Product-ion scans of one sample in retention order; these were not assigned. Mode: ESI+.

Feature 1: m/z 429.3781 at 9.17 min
# mz,relative abundance
115.074,129
117.090,86
121.098,111
127.150,100
135.114,106
149.135,149
157.114,110
159.121,85
165.084,136
186.102,88
188.148,141
189.166,88
190.098,106
203.130,999
204.134,191
205.137,159
217.198,101
219.173,88
233.154,115
316.250,93
427.378,136
429.374,660

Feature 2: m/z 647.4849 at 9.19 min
# mz,relative abundance
99.081,36
101.097,51
115.074,165
115.112,665
116.115,48
117.091,953
118.094,30
157.123,31
173.154,999
174.155,63
175.133,897
176.136,111
203.165,39
231.195,127
233.175,627
234.181,55
289.240,47
291.217,229
292.220,77
349.260,100
407.299,76
465.348,32

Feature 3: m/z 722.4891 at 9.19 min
# mz,relative abundance
227.209,50
307.114,59
327.084,209
328.090,53
349.264,50
383.149,278
384.149,75
439.162,47
439.216,383
440.225,53
495.280,677
496.284,276
551.340,385
552.344,150
607.406,372
608.417,133
609.409,99
663.466,999
664.475,573
665.471,125
685.443,54
720.579,52

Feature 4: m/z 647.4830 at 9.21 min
# mz,relative abundance
101.095,71
115.074,107
115.111,660
116.114,62
117.090,999
173.153,907
174.156,93
175.132,720
176.136,91
231.193,168
232.198,31
233.175,423
234.177,131
289.235,30
291.218,274
292.217,42
309.221,40
349.259,116
407.295,82
408.302,39
465.336,49
523.385,35

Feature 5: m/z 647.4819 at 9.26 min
# mz,relative abundance
101.097,78
115.079,151
115.114,688
116.117,56
117.093,999
118.096,51
159.140,43
173.119,57
173.157,883
174.160,116
175.136,703
176.140,43
231.201,124
232.200,41
233.178,520
234.181,68
291.220,198
292.224,48
349.257,104
350.267,40
407.297,77
465.344,38

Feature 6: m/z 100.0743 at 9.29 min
# mz,relative abundance
100.054,284
100.077,999
100.157,47

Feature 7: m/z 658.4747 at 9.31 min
# mz,relative abundance
87.046,66
101.099,159
115.080,97
115.114,671
117.092,501
173.156,999
174.163,183
175.137,296
214.171,57
231.199,318
233.181,474
252.178,61
289.247,59
291.220,226
292.218,57
307.257,56
365.303,55
369.270,59
371.239,61
407.299,70
487.327,76
561.399,67

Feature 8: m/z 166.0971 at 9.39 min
# mz,relative abundance
124.089,264
125.071,158
166.099,999

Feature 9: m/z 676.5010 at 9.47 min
# mz,relative abundance
97.102,39
99.081,32
101.096,130
115.076,130
115.111,659
116.116,40
117.091,909
118.095,46
173.153,999
174.156,68
175.131,803
176.132,41
231.194,228
233.174,447
291.216,234
292.228,34
349.262,103
350.259,47
407.298,84
465.345,65
523.385,62
581.416,30

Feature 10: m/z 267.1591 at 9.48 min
# mz,relative abundance
93.071,874
95.082,172
121.103,609
131.109,905
138.014,921
185.113,359
209.158,827
224.038,656
231.141,765
232.137,999
233.153,874
249.154,765

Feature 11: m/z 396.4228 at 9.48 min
# mz,relative abundance
105.073,84
123.115,64
127.074,139
131.958,79
133.102,183
161.144,104
213.164,90
227.171,123
229.191,110
245.228,104
299.159,51
325.170,68
361.267,82
377.271,55
377.318,101
381.343,44
396.425,999

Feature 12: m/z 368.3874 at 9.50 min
# mz,relative abundance
109.106,68
115.080,91
132.096,78
137.136,53
139.074,53
141.094,103
197.121,86
200.977,45
243.220,51
254.174,55
285.083,69
285.299,38
291.207,45
298.315,41
309.120,45
349.348,25
366.334,42
368.387,999

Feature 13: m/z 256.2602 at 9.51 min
# mz,relative abundance
119.084,211
139.114,232
179.104,130
187.084,164
196.132,164
198.130,116
199.146,194
203.182,256
211.164,184
237.142,198
256.258,999

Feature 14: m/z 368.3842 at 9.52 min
# mz,relative abundance
130.117,104
175.138,85
259.234,51
267.163,66
274.253,78
287.273,37
293.132,72
305.168,56
311.158,54
355.056,75
366.187,42
368.384,999

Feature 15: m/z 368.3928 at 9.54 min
# mz,relative abundance
135.114,267
139.076,136
147.105,94
161.076,120
201.125,166
207.203,101
209.073,82
237.098,124
249.215,143
257.236,91
265.168,98
267.039,138
291.204,106
309.233,141
333.247,131
333.279,113
351.336,82
368.392,999

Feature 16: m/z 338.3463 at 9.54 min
# mz,relative abundance
114.077,999
199.114,174
226.195,558
228.191,790
231.025,651
321.292,325
321.338,581
322.353,488

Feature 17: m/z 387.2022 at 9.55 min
# mz,relative abundance
123.078,999
167.103,189
299.712,284
311.141,729
325.991,648
328.990,243

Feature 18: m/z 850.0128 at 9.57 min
# mz,relative abundance
87.054,131
117.093,70
175.158,94
227.956,67
245.970,98
299.891,80
319.974,97
355.049,139
359.906,81
359.926,82
451.906,72
465.411,73
543.886,138
563.898,88
675.917,140
676.076,74
807.936,999
808.027,215
808.092,536
808.936,254
809.072,141
809.116,140

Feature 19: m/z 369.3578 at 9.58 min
# mz,relative abundance
114.088,129
133.081,92
147.127,97
148.124,99
159.112,86
161.120,214
165.106,86
165.177,142
173.114,84
189.165,95
191.179,83
204.170,92
216.182,138
218.139,92
229.190,86
247.267,79
259.217,110
259.246,115
284.999,84
287.274,271
295.110,99
369.356,999

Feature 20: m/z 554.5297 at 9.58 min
# mz,relative abundance
95.084,249
98.090,222
99.071,210
155.186,210
181.113,222
187.035,218
197.184,245
237.223,230
252.267,639
254.246,352
256.280,222
264.240,467
264.273,999
265.242,505
265.265,314
352.276,268
507.487,272
529.975,272
535.503,245
536.502,922
537.477,341
537.508,260

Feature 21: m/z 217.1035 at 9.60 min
# mz,relative abundance
129.095,134
175.113,111
176.094,61
176.112,50
198.184,91
217.101,999

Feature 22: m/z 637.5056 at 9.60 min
# mz,relative abundance
135.113,57
138.096,78
175.114,84
175.137,79
235.151,105
236.234,87
250.246,211
267.162,67
269.260,84
272.189,56
281.254,56
321.280,79
337.280,61
337.346,60
385.246,81
389.252,56
449.321,94
521.527,65
563.376,60
618.613,253
635.514,91
637.498,999

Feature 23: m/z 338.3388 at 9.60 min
# mz,relative abundance
97.006,452
111.089,821
223.197,392
239.058,511
249.224,476
254.245,714
260.915,726
265.181,559
296.212,678
319.299,595
321.324,999
322.347,607
323.150,297

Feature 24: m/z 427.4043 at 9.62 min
# mz,relative abundance
109.102,798
112.122,441
123.116,921
133.097,426
138.131,348
161.127,999
165.158,418
177.158,372
179.130,372
191.185,519
192.184,449
204.149,465
215.178,612
217.190,542
229.186,705
231.137,449
327.300,434
409.383,736
425.280,596
425.324,348
425.366,674
425.448,410

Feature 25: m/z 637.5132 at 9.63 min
# mz,relative abundance
117.094,192
159.123,168
191.173,144
227.149,144
236.236,402
248.250,228
250.253,999
251.179,156
264.243,180
264.266,168
268.262,225
307.272,219
411.347,171
413.356,159
415.180,147
441.315,147
522.394,174
597.938,156
598.472,174
618.617,279
634.428,150
635.543,204

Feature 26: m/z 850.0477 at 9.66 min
# mz,relative abundance
87.043,27
115.074,33
117.093,58
173.152,83
175.131,57
236.959,33
245.938,38
248.914,34
299.926,41
319.937,26
349.254,26
411.949,32
431.952,32
523.961,46
543.963,48
563.966,47
583.955,38
655.975,44
675.985,97
807.999,999
809.006,211
850.049,577

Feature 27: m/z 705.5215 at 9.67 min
# mz,relative abundance
115.077,174
115.112,542
116.115,72
117.091,920
118.096,69
173.155,999
174.157,216
175.132,714
176.137,67
231.197,201
233.175,683
234.186,70
255.239,69
291.216,261
349.263,191
350.265,84
407.297,146
465.346,115
466.348,62
523.387,82
579.979,104
581.000,49

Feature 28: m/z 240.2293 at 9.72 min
# mz,relative abundance
183.102,240
223.213,366
240.231,999

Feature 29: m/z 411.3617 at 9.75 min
# mz,relative abundance
95.085,132
103.032,102
109.074,115
109.094,162
123.088,84
161.092,30
191.180,71
254.179,65
257.214,84
271.242,117
272.208,128
299.175,104
311.162,115
351.225,121
377.292,69
381.187,112
394.345,97
409.291,104
411.365,999

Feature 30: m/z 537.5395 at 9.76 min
# mz,relative abundance
87.046,221
113.059,202
121.105,216
161.094,218
195.097,145
222.234,145
241.244,186
254.257,240
266.292,164
270.276,177
277.280,172
281.291,420
282.280,999
284.284,232
299.314,164
310.315,158
364.795,142
365.167,158
371.111,197
489.828,175
520.511,650
521.513,246

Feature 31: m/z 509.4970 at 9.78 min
# mz,relative abundance
85.097,106
95.084,106
183.208,82
184.220,112
213.114,77
226.224,305
238.216,101
244.233,121
253.264,190
254.250,999
256.261,195
271.280,153
272.266,154
281.295,240
282.284,925
283.292,278
299.283,128
299.312,160
308.295,82
309.326,124
490.355,86
507.367,88

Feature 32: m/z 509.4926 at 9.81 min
# mz,relative abundance
95.086,135
125.097,133
135.123,104
177.157,85
183.217,118
200.034,93
218.196,109
219.210,102
226.215,208
243.241,125
244.238,128
254.247,999
255.265,171
280.265,101
281.291,99
282.237,101
282.279,242
299.282,131
408.787,117
507.228,88
507.424,86
509.495,261

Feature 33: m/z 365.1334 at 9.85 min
# mz,relative abundance
85.100,52
87.041,59
115.074,96
122.101,29
141.084,62
143.079,101
247.119,77
257.136,67
305.266,55
323.177,116
331.231,71
362.355,42
363.164,62
363.429,84
365.130,999

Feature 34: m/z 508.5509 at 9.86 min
# mz,relative abundance
113.095,237
121.107,316
147.083,401
183.211,999
191.067,321
235.122,292
253.261,356
254.247,509
255.254,331
259.093,227
272.282,376
280.266,237
281.132,242
282.281,861
284.301,292
298.276,302
299.302,242
321.156,341
365.190,252
484.002,361
491.364,257
505.290,336

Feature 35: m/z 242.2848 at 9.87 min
# mz,relative abundance
107.074,197
111.042,281
125.101,155
149.097,152
159.068,141
181.969,39
183.081,211
197.078,96
209.158,107
242.288,999

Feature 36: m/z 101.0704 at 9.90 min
# mz,relative abundance
100.072,311
101.000,151
101.071,999
101.196,50

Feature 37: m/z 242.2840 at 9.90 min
# mz,relative abundance
183.045,103
219.991,75
225.092,107
225.153,101
242.287,999

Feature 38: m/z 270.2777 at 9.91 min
# mz,relative abundance
99.041,254
139.121,358
163.193,164
175.120,790
193.125,850
268.255,999

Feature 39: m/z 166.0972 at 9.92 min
# mz,relative abundance
124.085,439
166.097,999

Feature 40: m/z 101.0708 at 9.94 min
# mz,relative abundance
100.951,13
101.054,178
101.072,999
101.107,31

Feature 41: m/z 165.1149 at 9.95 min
# mz,relative abundance
125.075,186
145.959,69
148.085,99
165.117,999

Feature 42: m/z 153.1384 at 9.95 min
# mz,relative abundance
152.114,133
153.081,34
153.102,184
153.138,999

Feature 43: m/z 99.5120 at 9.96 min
# mz,relative abundance
76.936,305
77.940,277
87.933,225
88.004,291
88.989,436
90.947,413
92.951,647
96.010,239
97.009,999
97.951,352
98.005,286

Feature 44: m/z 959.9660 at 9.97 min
# mz,relative abundance
143.105,20
185.128,41
229.052,21
243.138,24
251.118,33
297.846,22
336.204,23
355.872,18
373.901,21
407.015,21
489.798,30
496.092,22
531.331,17
554.506,38
773.280,23
816.445,17
822.303,18
854.824,21
860.447,19
899.155,18
957.996,56
959.963,999

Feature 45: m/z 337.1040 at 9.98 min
# mz,relative abundance
171.083,45
176.925,76
186.876,50
187.881,37
212.866,82
213.109,153
228.866,69
245.910,64
249.109,59
254.891,54
256.850,61
272.824,48
284.086,55
284.183,56
288.857,57
288.884,51
309.062,50
313.139,115
313.222,41
316.891,40
331.217,57
337.102,999

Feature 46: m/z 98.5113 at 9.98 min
# mz,relative abundance
77.000,120
87.002,999
90.946,177
91.004,227
96.007,202
97.007,670

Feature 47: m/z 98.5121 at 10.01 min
# mz,relative abundance
77.998,72
81.937,56
81.963,86
87.005,999
90.939,59
90.954,43
96.007,349
97.004,43

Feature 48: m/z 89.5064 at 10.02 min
# mz,relative abundance
81.939,92
82.999,127
84.969,34
86.968,94
87.004,999

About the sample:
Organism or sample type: Homo sapiens
Instrument: maXis
Preparation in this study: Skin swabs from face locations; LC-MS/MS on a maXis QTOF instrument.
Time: day 1, 4 hours after first use
Material: facial skin swab
Treatment: Colgate facial cleanser
Title: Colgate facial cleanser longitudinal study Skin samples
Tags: Facial cleanser, skin, temporal
